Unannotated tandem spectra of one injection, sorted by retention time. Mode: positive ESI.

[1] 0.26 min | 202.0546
peak_list <- data.frame(x = c(98.982, 119.015, 124.023, 131.997, 142.031, 143.018, 161.028, 163.033, 179.041, 180.039),
  intensity = c(15, 22, 35, 14, 40, 30, 100, 20, 57, 19))

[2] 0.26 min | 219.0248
peak_list <- data.frame(x = c(90.977, 134.021, 149.992, 159.011, 177.112, 197.002, 201.088, 203.038, 204.120, 219.023),
  intensity = c(9, 5, 5, 5, 5, 5, 5, 8, 6, 100))

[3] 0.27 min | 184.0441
peak_list <- data.frame(x = c(101.006, 119.019, 120.020, 124.025, 137.031, 143.016, 160.045, 161.030, 179.038, 180.042),
  intensity = c(37, 97, 27, 41, 24, 42, 36, 83, 100, 55))

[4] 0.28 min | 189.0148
peak_list <- data.frame(x = c(101.007, 122.920, 142.031, 145.098, 146.027, 147.014, 160.047, 161.031, 179.036, 189.015),
  intensity = c(4, 5, 8, 6, 5, 6, 5, 5, 8, 100))

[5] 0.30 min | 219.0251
peak_list <- data.frame(x = c(84.081, 114.066, 129.004, 144.100, 147.015, 177.023, 200.095, 201.085, 202.084, 219.027),
  intensity = c(8, 11, 9, 8, 13, 9, 12, 12, 11, 100))

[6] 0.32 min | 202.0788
peak_list <- data.frame(x = c(114.065, 115.065, 116.071, 128.069, 138.055, 142.087, 144.065, 156.064, 172.104, 202.079),
  intensity = c(61, 3, 5, 4, 3, 5, 3, 5, 3, 100))

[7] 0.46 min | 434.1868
peak_list <- data.frame(x = c(127.089, 201.067, 230.104, 323.162, 324.157, 374.166, 392.178, 416.161, 432.154, 434.190),
  intensity = c(6, 8, 5, 5, 5, 4, 7, 7, 5, 100))

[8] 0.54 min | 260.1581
peak_list <- data.frame(x = c(84.047, 95.916, 129.099, 130.096, 147.112, 171.112, 198.978, 215.995, 236.965, 243.164),
  intensity = c(27, 30, 100, 29, 33, 58, 34, 29, 63, 28))

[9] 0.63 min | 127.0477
peak_list <- data.frame(x = c(81.033, 84.960, 85.945, 102.971, 110.027, 127.049),
  intensity = c(7, 16, 4, 6, 15, 100))

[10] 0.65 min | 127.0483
peak_list <- data.frame(x = c(78.065, 84.958, 98.063, 103.996, 110.028, 116.969, 120.979, 127.049),
  intensity = c(3, 7, 4, 6, 6, 5, 12, 100))

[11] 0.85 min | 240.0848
peak_list <- data.frame(x = c(101.062, 122.026, 140.004, 140.034, 177.009, 197.013, 200.140, 200.984, 206.038, 240.088),
  intensity = c(35, 44, 21, 100, 17, 18, 16, 16, 18, 72))

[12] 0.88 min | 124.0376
peak_list <- data.frame(x = c(84.958, 106.030, 124.038),
  intensity = c(17, 12, 100))

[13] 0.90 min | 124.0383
peak_list <- data.frame(x = c(84.959, 106.031, 116.080, 124.036),
  intensity = c(16, 10, 6, 100))

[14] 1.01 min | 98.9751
peak_list <- data.frame(x = c(80.976, 90.951, 98.974),
  intensity = c(9, 7, 100))

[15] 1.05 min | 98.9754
peak_list <- data.frame(x = c(98.059, 98.974, 99.065, 99.089),
  intensity = c(9, 100, 8, 5))

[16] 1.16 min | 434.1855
peak_list <- data.frame(x = c(76.041, 159.059, 169.091, 192.023, 201.071, 355.197, 408.034, 410.343, 416.169, 434.190),
  intensity = c(10, 11, 15, 10, 18, 12, 11, 10, 14, 100))

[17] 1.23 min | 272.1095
peak_list <- data.frame(x = c(112.080, 132.957, 159.028, 192.087, 200.093, 207.205, 214.955, 249.025, 256.152, 272.108),
  intensity = c(5, 5, 10, 5, 5, 5, 5, 5, 6, 100))

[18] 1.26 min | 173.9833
peak_list <- data.frame(x = c(104.971, 111.985, 128.074, 132.958, 134.997, 149.943, 150.968, 155.971, 156.974, 173.983),
  intensity = c(9, 11, 8, 65, 8, 12, 39, 56, 7, 100))

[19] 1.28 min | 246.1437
peak_list <- data.frame(x = c(84.081, 98.975, 131.002, 132.066, 158.011, 158.998, 162.109, 195.017, 209.023, 246.146),
  intensity = c(23, 27, 22, 25, 32, 22, 21, 27, 19, 100))

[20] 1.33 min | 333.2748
peak_list <- data.frame(x = c(114.051, 179.095, 180.031, 192.987, 225.043, 253.099, 308.051, 320.714, 331.256, 331.293),
  intensity = c(31, 33, 30, 33, 37, 28, 43, 33, 100, 37))

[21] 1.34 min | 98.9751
peak_list <- data.frame(x = c(74.951, 98.975),
  intensity = c(6, 100))

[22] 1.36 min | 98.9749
peak_list <- data.frame(x = c(78.425, 98.975),
  intensity = c(4, 100))

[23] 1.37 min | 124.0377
peak_list <- data.frame(x = c(79.023, 84.959, 102.975, 119.015, 124.038),
  intensity = c(10, 11, 11, 6, 100))

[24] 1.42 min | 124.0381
peak_list <- data.frame(x = c(81.070, 84.959, 99.997, 124.037),
  intensity = c(9, 7, 12, 100))

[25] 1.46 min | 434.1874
peak_list <- data.frame(x = c(128.870, 169.095, 272.144, 306.128, 323.147, 393.178, 417.167, 431.214, 432.215, 434.186),
  intensity = c(4, 15, 5, 9, 9, 6, 4, 7, 4, 100))

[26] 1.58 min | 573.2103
peak_list <- data.frame(x = c(152.068, 170.079, 182.044, 188.088, 204.087, 274.091, 306.093, 461.176, 485.174, 509.176),
  intensity = c(28, 49, 99, 26, 44, 42, 100, 32, 76, 85))

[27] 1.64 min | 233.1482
peak_list <- data.frame(x = c(84.079, 86.097, 137.060, 163.075, 168.101, 189.097, 194.066, 214.103, 226.133, 233.145),
  intensity = c(25, 21, 22, 25, 22, 18, 18, 20, 26, 100))

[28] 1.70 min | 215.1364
peak_list <- data.frame(x = c(86.097, 116.068, 138.104, 152.144, 153.981, 155.972, 173.982, 193.050, 196.111, 215.138),
  intensity = c(27, 31, 20, 12, 13, 16, 13, 16, 23, 100))

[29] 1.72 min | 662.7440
peak_list <- data.frame(x = c(126.052, 168.061, 186.076, 204.085, 222.093, 273.107, 291.116, 436.184, 471.175, 581.713),
  intensity = c(37, 25, 40, 100, 28, 31, 90, 40, 28, 66))

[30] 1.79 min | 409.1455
peak_list <- data.frame(x = c(84.081, 110.069, 142.051, 149.042, 166.071, 167.071, 391.149, 407.159, 407.227, 409.147),
  intensity = c(15, 15, 15, 16, 54, 17, 17, 21, 16, 100))

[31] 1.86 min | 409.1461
peak_list <- data.frame(x = c(110.072, 136.075, 166.072, 167.071, 213.125, 390.195, 407.143, 407.183, 407.262, 409.150),
  intensity = c(27, 25, 77, 35, 26, 24, 44, 66, 27, 100))

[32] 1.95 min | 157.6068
peak_list <- data.frame(x = c(78.070, 84.077, 98.974, 112.079, 115.965, 120.077, 122.094, 129.089, 135.103, 155.119),
  intensity = c(18, 28, 16, 13, 13, 12, 16, 13, 100, 13))

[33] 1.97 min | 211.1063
peak_list <- data.frame(x = c(96.047, 120.078, 122.095, 164.071, 165.103, 193.098, 194.081, 196.101, 196.155, 211.104),
  intensity = c(27, 45, 43, 35, 33, 28, 24, 23, 27, 100))

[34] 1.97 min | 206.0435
peak_list <- data.frame(x = c(110.079, 132.041, 151.983, 160.041, 178.050, 179.052, 182.110, 183.133, 184.096, 206.046),
  intensity = c(13, 15, 13, 43, 88, 20, 18, 36, 21, 100))

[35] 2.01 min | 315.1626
peak_list <- data.frame(x = c(84.082, 111.045, 114.065, 184.096, 211.085, 216.119, 217.126, 313.120, 313.175, 315.166),
  intensity = c(22, 19, 100, 19, 23, 36, 19, 38, 30, 98))

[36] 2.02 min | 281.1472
peak_list <- data.frame(x = c(84.078, 88.037, 116.070, 147.090, 165.051, 173.059, 175.121, 220.137, 238.188, 281.147),
  intensity = c(9, 6, 6, 14, 6, 8, 6, 9, 9, 100))

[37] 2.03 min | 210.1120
peak_list <- data.frame(x = c(89.055, 136.074, 151.074, 165.103, 169.070, 193.093, 204.086, 207.061, 208.097, 210.113),
  intensity = c(9, 25, 17, 9, 9, 10, 9, 11, 9, 100))

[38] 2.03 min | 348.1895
peak_list <- data.frame(x = c(84.080, 86.096, 114.064, 173.107, 303.165, 328.121, 331.171, 346.138, 346.189, 348.191),
  intensity = c(9, 9, 11, 10, 21, 9, 9, 17, 20, 100))

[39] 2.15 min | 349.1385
peak_list <- data.frame(x = c(114.063, 156.082, 239.110, 285.122, 314.096, 330.094, 331.124, 347.153, 347.189, 349.142),
  intensity = c(52, 39, 33, 33, 40, 31, 31, 55, 63, 100))

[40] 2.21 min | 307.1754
peak_list <- data.frame(x = c(84.080, 112.086, 114.063, 156.073, 179.097, 189.049, 192.081, 263.236, 279.071, 307.176),
  intensity = c(78, 80, 50, 49, 50, 49, 42, 59, 41, 100))

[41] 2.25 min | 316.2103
peak_list <- data.frame(x = c(85.039, 86.097, 164.063, 187.105, 225.091, 297.156, 299.098, 314.096, 314.202, 316.207),
  intensity = c(17, 33, 21, 23, 16, 18, 20, 24, 19, 100))

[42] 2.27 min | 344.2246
peak_list <- data.frame(x = c(133.084, 193.075, 211.083, 285.089, 293.091, 310.087, 311.098, 327.166, 327.197, 329.117),
  intensity = c(43, 51, 61, 51, 37, 38, 100, 39, 52, 52))

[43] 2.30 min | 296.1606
peak_list <- data.frame(x = c(114.059, 141.056, 159.092, 162.104, 180.107, 252.094, 276.146, 277.117, 284.071, 296.159),
  intensity = c(13, 18, 13, 27, 10, 12, 10, 11, 12, 100))

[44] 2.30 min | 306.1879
peak_list <- data.frame(x = c(86.098, 116.070, 118.044, 130.082, 144.103, 149.073, 153.091, 161.090, 188.032, 304.176),
  intensity = c(63, 100, 74, 65, 70, 65, 66, 82, 62, 96))

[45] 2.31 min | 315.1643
peak_list <- data.frame(x = c(84.079, 114.065, 146.057, 156.077, 269.155, 278.096, 299.137, 313.159, 313.205, 315.165),
  intensity = c(5, 100, 6, 6, 5, 5, 4, 7, 5, 60))

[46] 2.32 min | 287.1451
peak_list <- data.frame(x = c(86.095, 195.090, 206.041, 242.126, 245.133, 254.065, 268.115, 271.095, 271.124, 285.121),
  intensity = c(90, 100, 60, 67, 48, 49, 51, 45, 56, 65))

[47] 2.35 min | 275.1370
peak_list <- data.frame(x = c(162.100, 173.986, 175.105, 230.079, 241.082, 266.048, 266.157, 273.053, 273.186, 275.136),
  intensity = c(8, 13, 9, 9, 9, 11, 8, 11, 16, 100))

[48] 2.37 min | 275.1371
peak_list <- data.frame(x = c(84.079, 159.091, 179.080, 188.107, 200.128, 221.131, 256.089, 258.112, 273.179, 275.137),
  intensity = c(10, 10, 11, 14, 11, 14, 13, 11, 79, 100))

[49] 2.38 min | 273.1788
peak_list <- data.frame(x = c(156.993, 191.157, 200.031, 210.151, 211.148, 216.089, 226.110, 231.116, 255.171, 273.181),
  intensity = c(9, 10, 9, 13, 10, 11, 9, 11, 11, 100))

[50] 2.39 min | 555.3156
peak_list <- data.frame(x = c(213.122, 225.087, 227.100, 407.190, 422.211, 537.305, 538.302, 552.178, 553.281, 555.317),
  intensity = c(50, 15, 25, 14, 17, 39, 25, 15, 17, 100))

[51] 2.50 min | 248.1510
peak_list <- data.frame(x = c(84.080, 112.109, 129.089, 155.117, 197.123, 225.090, 226.094, 229.202, 240.136, 248.152),
  intensity = c(10, 7, 6, 23, 9, 40, 17, 21, 6, 100))

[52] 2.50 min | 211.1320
peak_list <- data.frame(x = c(126.082, 133.099, 134.094, 151.110, 166.087, 187.150, 190.071, 193.079, 193.119, 211.130),
  intensity = c(12, 31, 8, 18, 8, 8, 8, 8, 31, 100))

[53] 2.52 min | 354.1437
peak_list <- data.frame(x = c(84.079, 130.065, 150.053, 163.085, 175.075, 225.084, 275.114, 352.119, 352.214, 354.145),
  intensity = c(25, 27, 23, 28, 24, 32, 27, 37, 33, 100))

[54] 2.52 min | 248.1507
peak_list <- data.frame(x = c(119.049, 151.116, 155.118, 188.103, 206.166, 225.089, 226.092, 229.203, 232.095, 248.154),
  intensity = c(15, 14, 15, 14, 15, 33, 23, 38, 16, 100))

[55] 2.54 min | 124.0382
peak_list <- data.frame(x = c(123.054, 123.112, 124.038, 124.084),
  intensity = c(30, 8, 100, 22))

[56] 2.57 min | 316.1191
peak_list <- data.frame(x = c(149.058, 150.089, 180.099, 216.137, 234.148, 270.082, 297.111, 309.663, 314.170, 316.117),
  intensity = c(18, 12, 12, 12, 100, 10, 19, 11, 9, 54))

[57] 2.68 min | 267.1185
peak_list <- data.frame(x = c(86.096, 121.064, 138.058, 209.039, 221.059, 221.125, 233.153, 241.038, 247.171, 267.119),
  intensity = c(9, 18, 8, 10, 8, 10, 9, 9, 8, 100))

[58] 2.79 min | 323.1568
peak_list <- data.frame(x = c(124.075, 136.073, 164.070, 165.072, 182.080, 183.084, 217.085, 260.140, 321.166, 321.210),
  intensity = c(26, 27, 69, 3, 100, 8, 4, 4, 3, 5))

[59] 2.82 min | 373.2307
peak_list <- data.frame(x = c(86.096, 210.107, 235.116, 289.188, 307.199, 353.208, 354.203, 355.226, 371.169, 371.207),
  intensity = c(26, 19, 16, 20, 36, 32, 16, 42, 31, 100))

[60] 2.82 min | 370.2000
peak_list <- data.frame(x = c(84.081, 281.099, 307.201, 352.169, 353.212, 354.202, 355.218, 368.202, 368.241, 370.200),
  intensity = c(17, 12, 20, 13, 11, 13, 16, 22, 14, 100))

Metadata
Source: Mus musculus
Mass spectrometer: maXis
Preparation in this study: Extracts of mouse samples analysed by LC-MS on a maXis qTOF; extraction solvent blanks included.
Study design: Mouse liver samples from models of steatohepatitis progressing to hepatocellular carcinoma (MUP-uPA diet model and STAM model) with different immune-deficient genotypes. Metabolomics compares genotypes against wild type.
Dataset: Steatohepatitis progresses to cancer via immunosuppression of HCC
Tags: HCC, NAFLD, NASH
